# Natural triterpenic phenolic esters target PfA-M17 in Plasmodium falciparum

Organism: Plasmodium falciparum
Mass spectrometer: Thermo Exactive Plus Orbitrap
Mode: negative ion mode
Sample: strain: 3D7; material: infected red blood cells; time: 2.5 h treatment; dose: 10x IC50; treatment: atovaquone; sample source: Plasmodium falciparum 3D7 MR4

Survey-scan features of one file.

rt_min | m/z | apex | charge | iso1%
13.70 | 196.937 | 1.5e6 | - | -
13.70 | 136.076 | 1.4e6 | 1 | 9
13.70 | 142.087 | 1.1e6 | 1 | 9
13.70 | 155.071 | 1.1e6 | 1 | 9
13.70 | 174.113 | 9.3e5 | 1 | 9
13.70 | 228.159 | 9.0e5 | 1 | 13
13.70 | 299.232 | 8.9e5 | 1 | 17
13.70 | 127.076 | 7.4e5 | 1 | 8
13.70 | 232.045 | 6.8e5 | 1 | 10
13.70 | 186.113 | 5.3e5 | 1 | 11
13.71 | 163.024 | 1.5e6 | 1 | 6
13.71 | 161.045 | 9.4e5 | - | -
13.71 | 328.248 | 4.9e5 | - | -
13.71 | 256.958 | 4.1e5 | - | -
13.71 | 176.960 | 1.8e6 | - | -
13.71 | 548.864 | 8.6e5 | - | -
13.72 | 200.952 | 1.1e6 | - | -
13.72 | 245.076 | 6.8e5 | - | -
13.73 | 127.585 | 2.0e6 | - | -
13.74 | 174.972 | 1.4e6 | - | -
13.74 | 145.050 | 1.3e6 | 1 | 6
13.74 | 174.940 | 1.2e6 | - | -
13.74 | 350.965 | 4.0e5 | - | -
13.75 | 275.016 | 2.8e6 | 1 | 8
13.75 | 189.076 | 1.1e6 | 1 | 8
13.75 | 174.938 | 1.1e6 | - | -
13.75 | 450.979 | 9.7e5 | - | -
13.76 | 160.024 | 1.0e6 | - | -
13.78 | 614.863 | 3.6e6 | 1 | 12
13.78 | 143.071 | 1.8e6 | - | -
13.78 | 827.371 | 1.5e6 | - | -
13.78 | 915.352 | 1.4e6 | 1 | 19
13.78 | 739.390 | 1.1e6 | - | -
13.78 | 943.383 | 7.0e5 | - | -
13.78 | 855.401 | 6.5e5 | - | -
13.79 | 127.585 | 2.3e6 | - | -
13.79 | 358.904 | 1.9e6 | - | -
13.79 | 534.868 | 9.7e5 | - | -
13.79 | 174.626 | 7.5e5 | - | -
13.79 | 115.003 | 5.6e5 | - | -
13.79 | 357.908 | 5.0e5 | 1 | 19
13.79 | 199.956 | 4.7e5 | - | -
13.79 | 625.854 | 4.3e5 | - | -
13.80 | 200.952 | 1.7e6 | - | -
13.80 | 966.789 | 1.2e6 | 1 | 18
13.80 | 703.347 | 8.6e5 | 1 | 18
13.80 | 791.328 | 7.6e5 | 2 | 92
13.80 | 651.408 | 7.2e5 | - | -
13.80 | 767.420 | 4.5e5 | - | -
13.81 | 175.208 | 4.6e5 | - | -
13.82 | 174.950 | 2.2e6 | - | -
13.82 | 143.070 | 2.0e6 | - | -
13.82 | 127.585 | 1.8e6 | - | -
13.82 | 115.003 | 4.8e5 | - | -
13.82 | 156.948 | 4.4e5 | - | -
13.82 | 214.968 | 4.2e5 | - | -
13.82 | 275.087 | 4.1e5 | - | -
13.82 | 879.310 | 3.8e5 | 2 | 162
13.83 | 350.909 | 1.9e6 | - | -
13.84 | 145.050 | 4.3e5 | - | -
13.85 | 174.943 | 5.8e5 | - | -
13.85 | 174.970 | 4.3e5 | - | -
13.85 | 174.966 | 4.2e5 | - | -
13.86 | 536.911 | 1.1e6 | - | -
13.86 | 129.055 | 6.8e5 | - | -
13.86 | 174.947 | 6.2e5 | - | -
13.86 | 166.974 | 4.8e5 | - | -
13.86 | 526.907 | 4.5e5 | - | -
13.87 | 174.945 | 4.2e5 | - | -
13.88 | 370.977 | 1.3e6 | 1 | 9
13.88 | 136.076 | 8.5e5 | - | -
13.88 | 127.076 | 4.7e5 | - | -
13.88 | 174.932 | 4.5e5 | - | -
13.89 | 161.081 | 9.4e5 | - | -
13.89 | 174.963 | 7.1e5 | - | -
13.89 | 175.021 | 4.6e5 | - | -
13.90 | 218.138 | 3.2e6 | - | -
13.90 | 232.154 | 3.1e6 | - | -
13.90 | 136.076 | 8.5e5 | - | -
13.90 | 147.029 | 5.1e5 | - | -
13.91 | 159.065 | 2.3e6 | 1 | 7
13.91 | 272.923 | 2.2e6 | - | -
13.91 | 157.086 | 1.0e6 | - | -
13.91 | 274.980 | 9.0e5 | - | -
13.91 | 202.035 | 5.3e5 | - | -
13.91 | 204.998 | 4.0e5 | - | -
13.92 | 158.118 | 3.2e6 | - | -
13.92 | 282.952 | 1.7e6 | 1 | 4
13.93 | 194.926 | 1.6e6 | - | -
13.94 | 131.071 | 3.5e6 | - | -
13.94 | 174.974 | 4.2e5 | - | -
13.94 | 264.951 | 3.9e5 | - | -
13.95 | 704.228 | 4.2e5 | 1 | 33
13.96 | 528.265 | 1.3e6 | 1 | 26
13.96 | 111.008 | 8.9e5 | - | -
13.97 | 402.993 | 6.5e5 | 1 | 13
13.98 | 448.886 | 2.8e6 | - | -
13.98 | 232.045 | 9.3e5 | 1 | 10
13.98 | 174.892 | 5.4e5 | - | -
13.99 | 115.039 | 7.5e5 | - | -
13.99 | 196.922 | 6.0e5 | - | -
13.99 | 624.849 | 4.9e5 | - | -
14.00 | 218.138 | 3.6e6 | - | -
14.00 | 111.081 | 2.6e6 | - | -
14.00 | 270.975 | 1.8e6 | 1 | 8
14.01 | 111.008 | 1.7e6 | 1 | 6
14.01 | 154.998 | 1.4e6 | - | -
14.03 | 191.019 | 2.6e6 | - | -
14.03 | 205.034 | 9.8e5 | - | -
14.03 | 348.972 | 6.5e5 | 1 | 10
14.03 | 168.990 | 4.8e5 | - | -
14.04 | 338.987 | 2.2e6 | 1 | 9
14.04 | 141.055 | 1.5e6 | - | -
14.04 | 514.950 | 8.8e5 | 1 | 9
14.04 | 203.055 | 7.4e5 | 1 | 11
14.05 | 742.065 | 1.2e6 | 1 | 23
14.06 | 918.028 | 3.9e5 | 1 | 27
14.07 | 347.170 | 9.4e5 | 1 | 15
14.08 | 406.243 | 4.4e5 | 1 | 21
14.09 | 174.972 | 5.8e5 | - | -
14.09 | 368.997 | 4.1e5 | - | -
14.09 | 158.118 | 4.0e6 | - | -
14.09 | 202.107 | 7.2e5 | 1 | 9
14.09 | 173.078 | 5.4e5 | - | -
14.09 | 173.084 | 4.5e5 | - | -
14.09 | 175.020 | 4.0e5 | - | -
14.10 | 374.877 | 6.6e5 | - | -
14.12 | 131.071 | 3.4e6 | 1 | 7
14.12 | 200.128 | 8.1e5 | - | -
14.12 | 200.952 | 7.4e5 | - | -
14.12 | 175.095 | 5.6e5 | - | -
14.13 | 227.175 | 1.0e6 | 1 | 13
14.14 | 174.959 | 1.1e6 | - | -
14.14 | 174.939 | 4.6e5 | - | -
14.14 | 129.091 | 3.7e5 | - | -
14.17 | 193.023 | 1.2e6 | 1 | 5
14.17 | 320.977 | 6.4e5 | - | -
14.18 | 366.982 | 9.0e5 | 1 | 8
14.19 | 304.175 | 2.6e6 | 1 | 16
14.19 | 233.102 | 2.3e6 | - | -
14.20 | 244.190 | 4.9e5 | 1 | 18
14.21 | 276.987 | 2.0e6 | - | -
14.23 | 268.227 | 5.7e5 | 1 | 20
14.24 | 276.987 | 2.4e6 | 1 | 6
14.25 | 161.081 | 3.1e6 | 1 | 8
14.25 | 272.222 | 8.4e5 | - | -
14.25 | 176.935 | 6.0e5 | - | -
14.25 | 344.243 | 4.4e5 | 1 | 23
14.26 | 232.118 | 6.1e5 | - | -
14.26 | 342.937 | 5.6e5 | - | -
14.26 | 261.133 | 4.4e5 | - | -
14.27 | 142.087 | 5.3e5 | - | -
14.28 | 166.974 | 1.4e6 | - | -
14.28 | 114.092 | 4.0e5 | - | -
14.29 | 286.237 | 3.9e6 | 1 | 17
14.29 | 474.031 | 8.4e5 | 1 | 10
14.30 | 601.984 | 1.1e6 | 1 | 13
14.31 | 268.190 | 8.7e5 | - | -
14.33 | 203.091 | 5.2e5 | - | -
14.35 | 338.987 | 4.7e5 | - | -
14.36 | 146.090 | 3.8e6 | 1 | 3
14.36 | 157.086 | 3.2e6 | 1 | 8
14.36 | 284.258 | 1.2e6 | 1 | 19
14.36 | 372.310 | 4.2e5 | 1 | 29
14.37 | 196.938 | 1.2e6 | - | -
14.37 | 212.128 | 9.0e5 | 1 | 12
14.37 | 378.248 | 6.5e5 | 1 | 19
14.37 | 300.216 | 4.0e5 | - | -
14.37 | 172.134 | 3.8e5 | - | -
14.38 | 182.987 | 2.9e6 | - | -
14.39 | 200.164 | 4.6e5 | - | -
14.40 | 205.034 | 1.0e6 | 1 | 12
14.43 | 275.160 | 4.1e5 | - | -
14.44 | 230.175 | 9.3e5 | - | -
14.44 | 384.237 | 7.9e5 | 1 | 23
14.44 | 217.088 | 5.6e5 | - | -
14.44 | 202.144 | 4.4e5 | - | -
14.45 | 388.232 | 1.7e6 | 1 | 20
14.45 | 339.066 | 7.5e5 | - | -
14.45 | 163.039 | 5.9e5 | - | -
14.45 | 329.159 | 4.9e5 | 1 | 16
14.45 | 331.175 | 4.6e5 | 1 | 15
14.46 | 243.008 | 6.4e5 | - | -
14.46 | 314.196 | 3.9e5 | - | -
14.47 | 211.096 | 5.6e5 | 1 | 14
14.49 | 292.175 | 1.5e6 | - | -
14.49 | 174.113 | 4.2e5 | - | -
14.50 | 112.985 | 6.6e5 | - | -
14.50 | 289.212 | 4.5e5 | - | -
14.50 | 155.068 | 4.0e5 | - | -
14.51 | 174.952 | 7.4e5 | - | -
14.51 | 305.043 | 1.6e6 | 1 | 12
14.51 | 268.131 | 1.2e6 | 1 | 12
14.52 | 219.086 | 4.6e5 | 1 | 11
14.53 | 233.102 | 2.6e6 | - | -
14.54 | 208.133 | 2.7e6 | - | -
14.54 | 159.121 | 3.7e5 | - | -
14.55 | 284.149 | 4.2e5 | 1 | 17
14.56 | 157.050 | 5.5e5 | - | -
14.56 | 154.087 | 5.0e5 | - | -
14.56 | 290.168 | 4.6e5 | - | -
14.57 | 172.097 | 2.9e6 | - | -
14.57 | 256.227 | 5.4e5 | 1 | 17
14.58 | 300.180 | 5.9e5 | - | -
14.60 | 208.133 | 3.6e6 | 1 | 13
14.61 | 129.055 | 2.5e6 | 1 | 6
14.61 | 127.076 | 2.2e6 | 1 | 7
14.61 | 169.047 | 7.5e5 | - | -
14.61 | 184.133 | 6.0e5 | - | -
14.61 | 280.131 | 5.1e5 | 1 | 15
14.61 | 251.175 | 4.3e5 | 1 | 21
14.63 | 244.154 | 2.3e6 | 1 | 14
14.63 | 174.959 | 6.5e5 | - | -
14.63 | 170.082 | 4.6e5 | - | -
14.63 | 228.123 | 4.0e5 | - | -
14.64 | 217.071 | 2.6e6 | - | -
14.64 | 302.159 | 6.8e5 | 1 | 15
14.65 | 275.149 | 4.7e5 | 1 | 16
14.65 | 216.123 | 4.3e5 | - | -
14.66 | 243.170 | 7.6e5 | - | -
14.66 | 258.206 | 5.4e5 | 1 | 16
14.71 | 174.959 | 4.8e5 | - | -
14.72 | 268.191 | 1.2e6 | - | -
14.72 | 269.259 | 7.3e5 | - | -
14.72 | 196.975 | 5.8e5 | - | -
14.72 | 321.194 | 3.7e5 | - | -
14.73 | 159.102 | 2.7e6 | - | -
14.73 | 345.238 | 2.5e6 | 1 | 19
14.73 | 285.217 | 1.6e6 | 1 | 19
14.73 | 329.279 | 1.2e6 | 1 | 18
14.73 | 174.952 | 6.6e5 | - | -
14.74 | 205.071 | 4.4e5 | - | -
14.74 | 422.086 | 1.1e6 | 1 | 16
14.74 | 187.060 | 8.3e5 | - | -
14.74 | 242.139 | 7.1e5 | 1 | 15
14.75 | 341.316 | 5.6e5 | 1 | 19
14.76 | 158.118 | 3.1e6 | - | -
14.77 | 260.149 | 1.3e6 | 1 | 15
14.77 | 198.113 | 1.3e6 | - | -
14.78 | 345.274 | 5.1e5 | - | -
14.80 | 187.097 | 2.5e6 | - | -
14.80 | 237.160 | 4.3e5 | 1 | 13
14.80 | 196.133 | 4.0e5 | 1 | 15
14.80 | 285.181 | 3.8e5 | - | -
14.81 | 170.118 | 1.6e6 | 1 | 11
14.82 | 191.091 | 4.0e6 | - | -
14.82 | 156.945 | 3.0e6 | - | -
14.82 | 141.016 | 1.8e6 | - | -
14.82 | 230.139 | 1.4e6 | 1 | 13
14.82 | 213.160 | 4.8e5 | - | -
14.82 | 180.102 | 4.1e5 | - | -
14.82 | 273.181 | 3.8e5 | - | -
14.83 | 286.237 | 3.9e6 | 1 | 17
14.83 | 143.071 | 2.6e6 | 1 | 8
14.83 | 159.098 | 1.4e6 | - | -
14.83 | 266.133 | 5.9e5 | 1 | 14
14.83 | 224.128 | 5.7e5 | 1 | 15
14.85 | 316.211 | 1.9e6 | 1 | 17
14.85 | 143.107 | 6.1e5 | - | -
14.87 | 333.190 | 6.6e5 | 1 | 20
14.87 | 343.097 | 5.8e5 | - | -
14.87 | 225.160 | 5.1e5 | - | -
14.87 | 358.222 | 5.0e5 | 1 | 22
14.87 | 357.047 | 4.3e5 | - | -
14.87 | 404.263 | 4.0e5 | 1 | 22
14.88 | 282.206 | 3.3e6 | - | -
14.88 | 392.264 | 1.9e6 | 1 | 21
14.88 | 315.180 | 1.6e6 | 1 | 15
14.88 | 242.211 | 1.0e6 | 1 | 16
14.88 | 203.109 | 7.3e5 | - | -
14.88 | 210.149 | 7.1e5 | 1 | 15
14.88 | 221.119 | 6.0e5 | - | -
14.88 | 327.197 | 5.1e5 | 1 | 22
14.89 | 111.081 | 4.0e6 | 1 | 7
14.89 | 384.237 | 1.4e6 | 1 | 21
14.89 | 241.105 | 5.8e5 | - | -
14.90 | 186.076 | 4.1e5 | - | -
14.91 | 283.209 | 6.1e5 | - | -
14.93 | 286.165 | 1.3e6 | 1 | 14
14.93 | 386.253 | 1.2e6 | 1 | 24
14.93 | 317.195 | 5.1e5 | 1 | 13
14.94 | 226.144 | 2.8e6 | 1 | 13
14.94 | 264.136 | 1.7e6 | 1 | 14
14.95 | 191.091 | 3.6e6 | - | -
14.95 | 270.206 | 4.5e5 | 1 | 14
14.95 | 178.123 | 4.3e5 | - | -
14.95 | 144.102 | 1.1e6 | - | -
14.95 | 139.076 | 7.1e5 | 1 | 10
14.95 | 258.133 | 4.9e5 | - | -
14.98 | 191.091 | 3.3e6 | - | -
14.99 | 204.123 | 5.0e5 | - | -
15.00 | 303.191 | 3.1e6 | 1 | 16
15.01 | 142.123 | 3.1e6 | - | -
15.01 | 200.985 | 4.1e5 | - | -
15.02 | 214.180 | 2.7e6 | - | -
15.03 | 171.102 | 3.7e5 | - | -
15.04 | 144.066 | 1.1e6 | - | -
15.05 | 142.123 | 3.7e6 | 1 | 10
15.08 | 333.190 | 4.6e5 | 1 | 15
15.09 | 347.170 | 1.5e6 | 1 | 19
15.09 | 402.248 | 1.1e6 | 1 | 20
15.09 | 247.117 | 8.1e5 | 1 | 12
15.09 | 406.243 | 5.2e5 | 1 | 24
15.09 | 371.026 | 3.9e5 | - | -
15.11 | 143.071 | 2.5e6 | 1 | 8
15.11 | 225.112 | 2.4e6 | 1 | 13
15.11 | 170.082 | 2.0e6 | - | -
15.11 | 319.175 | 6.8e5 | 1 | 21
15.12 | 146.090 | 3.4e6 | 1 | 4
15.13 | 258.206 | 1.0e6 | 1 | 16
15.14 | 274.165 | 2.5e6 | - | -
15.15 | 287.196 | 8.3e5 | 1 | 20
15.15 | 173.085 | 8.3e5 | - | -
15.16 | 188.092 | 2.6e6 | 1 | 9
15.16 | 174.959 | 5.1e5 | - | -
15.17 | 142.123 | 3.7e6 | - | -
15.17 | 372.901 | 1.3e6 | - | -
15.17 | 240.159 | 8.0e5 | 1 | 14
15.18 | 274.165 | 3.5e6 | - | -
15.18 | 217.071 | 2.8e6 | - | -
15.18 | 201.076 | 3.7e5 | - | -
15.19 | 228.159 | 2.6e6 | - | -
15.19 | 142.087 | 8.6e5 | 1 | 9
15.19 | 256.227 | 7.6e5 | 1 | 18
15.20 | 217.071 | 3.9e6 | 1 | 10
15.21 | 189.076 | 8.9e5 | 1 | 7
15.22 | 320.061 | 1.6e6 | 1 | 13
15.22 | 202.107 | 1.1e6 | 1 | 10
15.23 | 159.065 | 2.4e6 | 1 | 7
15.23 | 128.107 | 5.3e5 | - | -
15.23 | 610.110 | 4.1e5 | 1 | 24
15.27 | 284.222 | 2.5e6 | 1 | 19
15.28 | 172.097 | 2.0e6 | 1 | 8
15.30 | 137.024 | 3.7e6 | 1 | 8
15.31 | 169.086 | 5.1e5 | - | -
15.31 | 192.138 | 4.5e5 | 1 | 14
15.32 | 303.191 | 3.1e6 | - | -
15.32 | 341.243 | 1.3e6 | 1 | 22
15.32 | 247.117 | 4.3e5 | - | -
15.33 | 481.975 | 3.5e6 | 1 | 9
15.33 | 182.118 | 9.5e5 | 1 | 12
15.33 | 266.115 | 5.5e5 | 1 | 12
15.34 | 286.165 | 2.9e6 | 1 | 16
15.34 | 232.154 | 2.1e6 | - | -
15.34 | 290.160 | 1.6e6 | 1 | 12
15.34 | 300.216 | 1.3e6 | 1 | 17
15.34 | 230.139 | 9.7e5 | 1 | 12
15.34 | 203.091 | 6.4e5 | 1 | 10
15.34 | 137.060 | 5.9e5 | - | -
15.35 | 375.248 | 8.8e5 | 1 | 17
15.35 | 465.980 | 8.2e5 | - | -
15.35 | 290.196 | 5.8e5 | 1 | 16
15.35 | 332.170 | 4.2e5 | - | -
15.36 | 171.065 | 1.5e6 | 1 | 9
15.37 | 302.232 | 1.1e6 | 1 | 16
15.37 | 392.264 | 4.2e5 | 1 | 23
15.39 | 299.232 | 1.5e6 | 1 | 16
15.39 | 420.258 | 9.2e5 | 1 | 21
15.39 | 335.209 | 5.4e5 | 1 | 16
15.40 | 345.274 | 2.8e6 | 1 | 19
15.40 | 185.081 | 2.1e6 | - | -
15.40 | 284.143 | 1.6e6 | - | -
15.40 | 334.222 | 6.0e5 | 1 | 18
15.40 | 406.279 | 4.8e5 | 1 | 25
15.41 | 359.254 | 2.5e6 | 1 | 19
15.41 | 390.248 | 1.4e6 | 1 | 21
15.42 | 158.118 | 3.1e6 | 1 | 9
15.42 | 264.950 | 2.5e6 | - | -
15.42 | 162.982 | 8.4e5 | - | -
15.42 | 200.128 | 8.1e5 | 1 | 12
15.42 | 168.102 | 7.1e5 | 1 | 10
15.42 | 144.074 | 6.8e5 | 1 | 10
15.42 | 174.953 | 5.9e5 | - | -
15.42 | 246.177 | 3.8e5 | - | -
15.43 | 191.091 | 2.4e6 | - | -
15.43 | 283.150 | 6.7e5 | - | -
15.43 | 442.015 | 4.1e5 | - | -
15.43 | 185.081 | 3.3e6 | 1 | 10
15.43 | 138.092 | 5.5e5 | - | -
15.43 | 491.332 | 4.9e5 | 1 | 26
15.43 | 432.258 | 4.0e5 | 1 | 21
15.44 | 658.922 | 4.2e5 | - | -
15.45 | 402.993 | 6.2e5 | - | -
15.46 | 208.133 | 9.1e5 | 1 | 13
15.46 | 246.163 | 6.1e5 | - | -
15.47 | 141.091 | 1.3e6 | 1 | 10
15.47 | 246.164 | 5.4e5 | - | -
15.48 | 440.914 | 3.6e6 | 1 | 5
15.48 | 186.113 | 2.6e6 | 1 | 10
15.48 | 166.974 | 1.1e6 | - | -
15.48 | 530.909 | 1.0e6 | - | -
15.48 | 229.143 | 8.2e5 | 1 | 13
15.48 | 135.044 | 5.4e5 | - | -
15.49 | 274.165 | 3.8e6 | - | -
15.49 | 289.164 | 3.0e6 | - | -
15.49 | 214.144 | 2.7e6 | 1 | 12
15.49 | 184.097 | 6.1e5 | - | -
15.49 | 196.133 | 5.7e5 | 1 | 12
15.49 | 286.932 | 4.8e5 | - | -
15.50 | 268.227 | 1.0e6 | 1 | 15
